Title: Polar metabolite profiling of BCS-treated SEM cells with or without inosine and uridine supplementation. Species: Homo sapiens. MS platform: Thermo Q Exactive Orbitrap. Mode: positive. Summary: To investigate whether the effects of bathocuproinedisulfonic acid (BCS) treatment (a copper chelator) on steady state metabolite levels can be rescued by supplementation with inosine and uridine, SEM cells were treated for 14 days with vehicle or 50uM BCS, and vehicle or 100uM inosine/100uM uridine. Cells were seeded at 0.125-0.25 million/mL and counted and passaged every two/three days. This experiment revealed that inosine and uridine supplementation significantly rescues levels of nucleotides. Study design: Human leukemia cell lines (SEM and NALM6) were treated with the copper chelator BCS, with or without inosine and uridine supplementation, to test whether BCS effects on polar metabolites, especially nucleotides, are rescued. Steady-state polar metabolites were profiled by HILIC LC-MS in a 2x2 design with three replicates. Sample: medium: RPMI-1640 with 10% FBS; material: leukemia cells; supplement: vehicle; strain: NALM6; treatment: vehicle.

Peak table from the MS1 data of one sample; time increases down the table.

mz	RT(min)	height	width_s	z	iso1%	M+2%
100.076	2.78	2.5e5	7	-	-	-
147.092	2.78	2.2e5	15	-	-	-
256.092	2.80	4.6e5	14	-	-	-
206.066	2.80	3.9e5	10	-	-	-
203.175	2.82	6.4e5	16	-	-	-
285.094	2.82	4.4e5	67	-	-	-
208.154	2.82	4.2e5	15	-	-	-
174.112	2.82	4.0e5	36	-	-	-
243.099	2.82	3.5e5	14	-	-	-
422.977	2.82	2.8e5	15	-	-	-
229.118	2.82	2.5e5	10	-	-	-
689.454	2.84	2.7e5	9	-	-	-
837.617	2.84	2.4e5	16	-	-	-
749.528	2.84	2.2e5	8	-	-	-
232.118	2.85	3.3e5	23	-	-	-
764.994	2.85	2.1e5	8	-	-	-
479.945	2.87	8.2e5	24	-	-	-
209.102	2.87	7.8e5	22	-	-	-
791.624	2.87	3.3e5	33	-	-	-
733.483	2.87	2.9e5	32	-	-	-
544.692	2.87	2.8e5	15	-	-	-
190.050	2.87	2.5e5	26	-	-	-
788.540	2.87	2.4e5	20	-	-	-
689.557	2.87	2.4e5	13	-	-	-
690.540	2.87	2.3e5	12	-	-	-
89.071	2.87	2.2e5	7	-	-	-
735.459	2.87	2.2e5	10	-	-	-
778.008	2.87	2.1e5	7	-	-	-
127.050	2.87	2.0e5	8	-	-	-
87.735	2.87	2.0e5	14	-	-	-
87.399	2.89	6.5e5	16	-	-	-
84.620	2.89	5.9e5	24	-	-	-
81.394	2.89	5.7e5	26	-	-	-
377.262	2.89	3.1e5	28	-	-	-
918.596	2.89	2.9e5	22	-	-	-
799.518	2.89	2.8e5	9	-	-	-
603.393	2.89	2.8e5	14	-	-	-
512.343	2.89	2.8e5	6	-	-	-
124.039	2.89	2.8e5	13	-	-	-
234.133	2.89	2.7e5	16	-	-	-
742.535	2.89	2.6e5	30	-	-	-
139.075	2.89	2.6e5	29	-	-	-
876.925	2.89	2.2e5	6	-	-	-
905.592	2.89	2.2e5	6	-	-	-
605.550	2.89	2.1e5	12	-	-	-
838.626	2.89	2.1e5	8	-	-	-
534.012	2.91	6.0e5	3	-	-	-
505.981	2.91	4.2e5	8	-	-	-
873.555	2.91	3.7e5	17	-	-	-
698.456	2.91	3.1e5	33	-	-	-
722.508	2.91	3.0e5	48	-	-	-
754.569	2.91	2.7e5	28	-	-	-
720.550	2.91	2.4e5	33	-	-	-
875.574	2.91	2.2e5	6	3	203	-
683.435	2.91	2.1e5	15	-	-	-
156.102	2.93	7.0e5	22	-	-	-
620.435	2.93	3.0e5	45	-	-	-
755.994	2.93	2.9e5	13	-	-	-
490.329	2.93	2.7e5	9	-	-	-
325.102	2.93	2.3e5	14	-	-	-
757.472	2.93	2.3e5	16	-	-	-
204.123	2.93	2.0e5	13	-	-	-
702.498	2.93	2.0e5	5	-	-	-
98.071	2.95	9.0e5	7	-	-	-
171.113	2.95	7.4e5	85	-	-	-
482.905	2.95	4.4e5	17	-	-	-
457.303	2.95	3.9e5	48	-	-	-
777.505	2.95	3.5e5	20	-	-	-
713.446	2.95	3.0e5	36	-	-	-
852.546	2.95	2.8e5	20	-	-	-
895.570	2.95	2.6e5	22	-	-	-
783.475	2.95	2.5e5	33	-	-	-
313.103	2.97	3.3e5	16	-	-	-
343.187	2.97	2.2e5	10	-	-	-
727.461	2.97	2.1e5	10	-	-	-
869.979	2.97	2.1e5	8	-	-	-
128.070	2.97	1.8e5	8	-	-	-
793.555	2.97	1.8e5	20	-	-	-
394.352	2.97	1.8e5	14	-	-	-
478.952	2.99	7.6e5	26	-	-	-
874.057	2.99	3.1e5	13	-	-	-
139.050	2.99	2.7e5	33	-	-	-
438.378	2.99	2.5e5	43	-	-	-
217.070	2.99	2.3e5	10	-	-	-
695.925	2.99	1.9e5	8	-	-	-
831.548	2.99	1.8e5	8	-	-	-
102.055	3.01	8.0e5	10	-	-	-
846.903	3.01	7.3e5	15	1	57	-
487.005	3.01	4.4e5	23	-	-	-
445.730	3.01	4.0e5	25	-	-	-
445.035	3.01	3.5e5	15	-	-	-
676.441	3.01	3.4e5	21	-	-	-
826.497	3.01	3.1e5	14	-	-	-
299.161	3.01	3.0e5	9	-	-	-
111.493	3.01	3.0e5	36	-	-	-
603.058	3.01	2.9e5	5	-	-	-
483.969	3.01	2.9e5	9	-	-	-
848.511	3.01	2.3e5	7	-	-	-
735.460	3.01	2.2e5	6	-	-	-
368.264	3.01	1.6e5	17	-	-	-
195.076	3.03	3.5e5	49	-	-	-
377.165	3.03	3.0e5	85	-	-	-
188.092	3.03	3.0e5	16	-	-	-
762.525	3.03	2.8e5	28	-	-	-
912.536	3.03	2.6e5	11	-	-	-
214.071	3.03	2.6e5	16	-	-	-
121.040	3.03	2.1e5	20	-	-	-
336.109	3.03	2.1e5	16	-	-	-
449.968	3.05	8.9e5	34	-	-	-
446.004	3.05	5.6e5	13	-	-	-
421.760	3.05	2.7e5	31	-	-	-
445.927	3.05	2.1e5	21	-	-	-
445.936	3.07	4.3e5	36	-	-	-
825.487	3.07	2.8e5	29	-	-	-
563.345	3.07	2.4e5	14	-	-	-
513.655	3.07	2.2e5	9	-	-	-
749.619	3.07	1.7e5	9	-	-	-
446.010	3.08	9.7e5	39	-	-	-
428.950	3.08	4.2e5	20	-	-	-
412.936	3.08	3.2e5	31	-	-	-
355.219	3.08	3.1e5	18	-	-	-
240.086	3.08	2.5e5	18	-	-	-
827.000	3.08	2.2e5	24	-	-	-
190.050	3.08	2.0e5	67	-	-	-
116.070	3.08	1.8e5	21	-	-	-
125.090	3.10	2.7e5	9	-	-	-
609.387	3.10	2.6e5	17	-	-	-
875.573	3.10	2.1e5	11	-	-	-
820.619	3.10	1.9e5	17	-	-	-
726.540	3.10	1.8e5	10	-	-	-
446.228	3.12	4.0e5	24	-	-	-
213.087	3.12	3.7e5	41	-	-	-
71.939	3.12	3.6e5	29	-	-	-
565.362	3.12	2.8e5	23	-	-	-
896.070	3.12	2.8e5	16	-	-	-
309.126	3.12	2.7e5	41	-	-	-
446.028	3.12	2.4e5	20	-	-	-
227.102	3.12	2.4e5	23	-	-	-
180.175	3.12	1.9e5	16	-	-	-
230.247	3.12	1.3e5	18	-	-	-
705.448	3.14	2.2e5	15	-	-	-
147.076	3.14	2.0e5	13	-	-	-
246.114	3.14	2.0e5	37	-	-	-
629.886	3.14	1.8e5	8	-	-	-
447.941	3.14	1.4e5	20	-	-	-
202.107	3.16	6.3e5	46	-	-	-
156.065	3.16	5.4e5	62	-	-	-
202.180	3.16	4.5e5	25	-	-	-
477.309	3.16	3.0e5	25	-	-	-
137.071	3.16	2.7e5	22	-	-	-
473.279	3.16	2.3e5	21	-	-	-
874.058	3.16	2.2e5	25	-	-	-
91.054	3.16	1.9e5	31	-	-	-
702.538	3.16	1.9e5	16	-	-	-
201.160	3.16	1.3e5	10	-	-	-
411.944	3.18	3.9e5	43	-	-	-
71.939	3.18	3.9e5	9	-	-	-
146.117	3.18	2.4e5	13	-	-	-
711.467	3.18	1.9e5	17	-	-	-
299.100	3.18	1.6e5	5	-	-	-
354.120	3.20	4.2e5	41	-	-	-
521.337	3.20	2.9e5	28	-	-	-
123.080	3.20	2.0e5	14	-	-	-
800.021	3.20	1.7e5	8	-	-	-
72.050	3.20	1.6e5	47	-	-	-
433.283	3.20	1.6e5	11	-	-	-
735.460	3.22	1.8e5	23	-	-	-
490.329	3.22	1.7e5	9	-	-	-
605.549	3.22	1.6e5	14	-	-	-
302.050	3.22	1.5e5	10	-	-	-
184.097	3.24	3.1e5	43	-	-	-
213.168	3.24	1.8e5	13	-	-	-
394.352	3.24	1.8e5	30	-	-	-
197.128	3.24	1.8e5	15	-	-	-
749.474	3.24	1.8e5	10	-	-	-
780.551	3.24	1.7e5	24	-	-	-
128.070	3.24	1.4e5	26	-	-	-
237.169	3.24	1.4e5	13	-	-	-
841.947	3.26	8.5e5	37	1	41	26
198.087	3.26	4.0e5	34	-	-	-
727.462	3.26	1.8e5	11	-	-	-
283.078	3.26	1.6e5	15	-	-	-
327.201	3.26	1.6e5	6	-	-	-
232.118	3.26	1.5e5	11	-	-	-
84.620	3.28	3.5e5	21	-	-	-
838.006	3.28	2.4e5	20	-	-	-
153.091	3.28	1.6e5	9	-	-	-
754.570	3.28	1.5e5	31	-	-	-
245.095	3.30	4.5e5	25	-	-	-
150.055	3.30	3.2e5	21	-	-	-
332.330	3.30	2.3e5	44	-	-	-
219.057	3.30	2.1e5	52	-	-	-
152.071	3.31	6.1e5	15	-	-	-
845.438	3.31	2.4e5	34	-	-	-
650.467	3.31	2.0e5	60	-	-	-
631.914	3.31	1.7e5	11	-	-	-
848.511	3.31	1.7e5	18	-	-	-
126.055	3.31	1.5e5	33	-	-	-
90.055	3.33	1.6e5	24	-	-	-
912.536	3.33	1.4e5	13	-	-	-
481.048	3.35	4.9e5	8	-	-	-
791.624	3.35	1.5e5	17	-	-	-
186.076	3.37	5.2e5	22	-	-	-
140.082	3.37	5.1e5	7	-	-	-
446.004	3.37	3.8e5	41	-	-	-
261.131	3.37	3.8e5	13	-	-	-
154.097	3.37	3.3e5	8	-	-	-
337.031	3.37	3.1e5	9	-	-	-
255.043	3.37	2.5e5	7	-	-	-
243.099	3.37	2.1e5	8	-	-	-
213.098	3.37	1.9e5	30	-	-	-
771.487	3.37	1.7e5	9	-	-	-
784.488	3.37	1.5e5	10	-	-	-
168.065	3.39	5.0e5	20	-	-	-
235.007	3.39	4.9e5	15	-	-	-
171.076	3.39	1.9e5	32	-	-	-
271.092	3.39	1.6e5	32	-	-	-
491.983	3.41	5.7e5	129	-	-	-
71.939	3.41	3.6e5	8	-	-	-
445.723	3.41	2.2e5	16	-	-	-
95.060	3.41	1.7e5	10	-	-	-
252.034	3.41	1.2e5	9	-	-	-
794.567	3.41	1.1e5	15	-	-	-
131.034	3.43	6.5e5	13	-	-	-
101.071	3.43	6.3e5	7	-	-	-
97.076	3.43	4.5e5	3	-	-	-
231.097	3.43	2.2e5	13	-	-	-
190.108	3.43	1.8e5	7	-	-	-
216.159	3.43	1.4e5	11	-	-	-
742.535	3.43	1.1e5	6	-	-	-
218.139	3.45	4.9e5	18	-	-	-
542.337	3.45	2.3e5	13	-	-	-
215.139	3.45	2.2e5	32	-	-	-
276.144	3.45	1.7e5	37	-	-	-
100.039	3.45	1.3e5	8	-	-	-
869.942	3.47	1.7e5	34	-	-	-
807.572	3.47	1.3e5	10	-	-	-
196.126	3.47	1.1e5	10	-	-	-
215.103	3.47	1.1e5	11	-	-	-
414.029	3.49	4.3e5	28	-	-	-
164.055	3.49	1.8e5	16	-	-	-
496.303	3.49	1.3e5	10	-	-	-
241.154	3.51	6.2e5	21	-	-	-
71.939	3.51	3.6e5	9	-	-	-
498.645	3.51	2.2e5	8	-	-	-
425.287	3.51	2.2e5	43	-	-	-
214.071	3.51	1.5e5	22	-	-	-
294.115	3.51	1.2e5	8	-	-	-
297.134	3.51	1.1e5	15	-	-	-
247.088	3.53	1.5e5	48	-	-	-
793.555	3.53	1.2e5	10	-	-	-
90.108	3.54	2.3e5	21	-	-	-
708.487	3.54	1.4e5	14	-	-	-
237.169	3.54	1.1e5	13	-	-	-
81.505	3.54	1.1e5	15	-	-	-
413.782	3.56	3.5e5	13	-	-	-
255.043	3.56	3.4e5	7	-	-	-
232.081	3.56	2.5e5	21	-	-	-
481.048	3.56	2.0e5	10	-	-	-
136.039	3.56	1.2e5	76	-	-	-
213.160	3.56	9.0e4	14	-	-	-
304.299	3.58	3.0e5	29	-	-	-
230.066	3.58	2.3e5	16	-	-	-
570.458	3.58	1.3e5	14	-	-	-
123.100	3.60	1.1e5	72	-	-	-
413.776	3.62	3.2e5	17	-	-	-
155.045	3.62	1.9e5	22	-	-	-
413.952	3.62	1.6e5	5	-	-	-
154.050	3.62	1.4e5	13	-	-	-
328.109	3.62	9.7e4	5	-	-	-
787.661	3.62	7.8e4	9	-	-	-
71.939	3.64	2.8e5	9	-	-	-
139.050	3.64	2.4e5	20	-	-	-
220.113	3.64	2.1e5	7	-	-	-
748.577	3.64	1.5e5	53	-	-	-
537.192	3.64	1.2e5	13	-	-	-
162.076	3.66	6.5e5	28	-	-	-
111.055	3.66	1.4e5	11	-	-	-
141.066	3.66	1.3e5	30	-	-	-
614.482	3.66	1.2e5	11	-	-	-
838.558	3.66	9.6e4	8	-	-	-
844.434	3.68	3.5e5	105	-	-	-
239.175	3.68	1.8e5	17	-	-	-
138.055	3.68	1.4e5	21	-	-	-
152.107	3.68	1.3e5	29	-	-	-
128.107	3.68	1.1e5	22	-	-	-
542.337	3.68	9.8e4	10	-	-	-
90.108	3.70	2.7e5	9	-	-	-
281.099	3.70	2.5e5	16	-	-	-
314.146	3.70	1.2e5	17	-	-	-
425.011	3.72	1.3e5	22	-	-	-
367.269	3.72	1.0e5	11	-	-	-
124.039	3.72	9.0e4	7	-	-	-
150.112	3.74	7.7e5	16	-	-	-
158.117	3.74	2.6e5	24	-	-	-
137.059	3.74	2.1e5	13	-	-	-
594.030	3.74	1.3e5	16	-	-	-
461.207	3.74	1.0e5	9	-	-	-
192.138	3.74	1.0e5	10	-	-	-
144.085	3.76	1.8e5	16	-	-	-
174.107	3.76	1.4e5	30	-	-	-
90.217	3.76	1.0e5	69	-	-	-
776.556	3.77	1.4e5	7	-	-	-
421.760	3.77	9.0e4	6	-	-	-
207.113	3.77	8.1e4	10	-	-	-
217.140	3.79	1.4e5	23	-	-	-
178.118	3.79	1.3e5	20	-	-	-
86.060	3.79	1.2e5	7	-	-	-
791.625	3.79	1.2e5	6	-	-	-
176.176	3.79	8.5e4	15	-	-	-
83.060	3.81	6.6e5	8	-	-	-
131.049	3.81	2.3e5	24	-	-	-
123.080	3.81	1.2e5	15	-	-	-
353.324	3.81	9.8e4	9	-	-	-
403.119	3.81	8.7e4	18	-	-	-
89.997	3.83	9.4e5	36	-	-	-
253.104	3.83	4.8e5	117	-	-	-
90.108	3.83	2.7e5	11	-	-	-
572.085	3.83	2.0e5	25	-	-	-
604.058	3.83	1.8e5	24	-	-	-
103.054	3.83	1.4e5	22	-	-	-
492.985	3.83	1.3e5	54	-	-	-
81.394	3.83	1.3e5	5	-	-	-
731.604	3.83	1.1e5	8	-	-	-
284.294	3.83	9.5e4	14	-	-	-
188.092	3.83	8.2e4	7	-	-	-
270.060	3.85	4.6e5	36	-	-	-
414.234	3.85	4.1e5	18	-	-	-
140.079	3.85	2.6e5	21	-	-	-
175.116	3.85	1.4e5	31	-	-	-
414.067	3.85	1.3e5	6	-	-	-
156.102	3.85	1.1e5	11	-	-	-
114.073	3.85	1.0e5	8	-	-	-
354.248	3.85	1.0e5	10	-	-	-
190.086	3.85	9.3e4	10	-	-	-
722.508	3.85	9.1e4	10	-	-	-
414.222	3.87	3.7e5	32	-	-	-
818.929	3.87	1.2e5	15	-	-	-
111.055	3.87	1.1e5	14	-	-	-
513.319	3.87	1.0e5	10	-	-	-
111.081	3.89	4.2e5	28	-	-	-
127.039	3.89	2.1e5	23	-	-	-
174.128	3.89	1.2e5	11	-	-	-
322.294	3.89	1.1e5	8	-	-	-
381.170	3.89	1.1e5	15	-	-	-
731.541	3.89	1.0e5	21	-	-	-
158.090	3.91	2.6e5	22	-	-	-
84.620	3.91	1.5e5	9	-	-	-
808.018	3.91	1.3e5	16	-	-	-
90.547	3.91	1.1e5	16	-	-	-
836.612	3.91	1.1e5	7	-	-	-
830.905	3.91	1.1e5	23	-	-	-
797.622	3.91	1.0e5	6	-	-	-
350.304	3.91	9.9e4	10	-	-	-
447.346	3.91	8.4e4	15	-	-	-
562.058	3.93	1.1e5	18	-	-	-
118.065	3.95	3.0e5	25	-	-	-
337.031	3.95	1.4e5	16	-	-	-
717.437	3.95	1.3e5	13	-	-	-
147.092	3.95	1.1e5	16	-	-	-
368.264	3.95	1.0e5	8	-	-	-
305.268	3.95	1.0e5	10	-	-	-
175.148	3.95	9.8e4	30	-	-	-
90.055	3.95	6.8e4	8	-	-	-
175.144	3.97	4.6e5	26	-	-	-
470.068	3.97	2.1e5	13	-	-	-
176.105	3.97	1.9e5	8	-	-	-
171.103	3.97	1.5e5	23	-	-	-
350.326	3.97	1.0e5	13	-	-	-
116.070	3.97	1.0e5	10	-	-	-
702.540	3.97	9.7e4	10	-	-	-
213.098	3.97	9.2e4	7	-	-	-
414.984	3.99	1.2e5	14	-	-	-
717.560	3.99	9.8e4	11	-	-	-
413.773	4.00	2.9e5	13	-	-	-
199.116	4.00	1.6e5	26	-	-	-
540.833	4.00	9.4e4	15	-	-	-
868.507	4.00	8.7e4	13	-	-	-
71.939	4.02	2.2e5	17	-	-	-
681.482	4.02	1.3e5	7	-	-	-
216.087	4.02	1.2e5	28	-	-	-
142.123	4.02	1.2e5	16	-	-	-
607.372	4.02	8.0e4	14	-	-	-
417.997	4.04	4.1e5	58	-	-	-
254.124	4.04	3.6e5	20	-	-	-
673.410	4.04	1.5e5	15	-	-	-
84.620	4.04	1.1e5	15	-	-	-
81.394	4.04	1.1e5	13	-	-	-
436.932	4.04	1.1e5	20	-	-	-
795.608	4.04	8.4e4	6	-	-	-
310.310	4.04	7.9e4	30	-	-	-
83.060	4.06	5.8e5	5	-	-	-
150.128	4.06	1.9e5	78	-	-	-
629.385	4.06	1.4e5	6	-	-	-
147.080	4.06	1.1e5	41	-	-	-
465.286	4.06	1.0e5	14	-	-	-
124.087	4.08	8.8e5	9	-	-	-
128.107	4.08	8.9e4	22	-	-	-
152.034	4.08	8.7e4	9	-	-	-
431.002	4.08	8.5e4	15	-	-	-
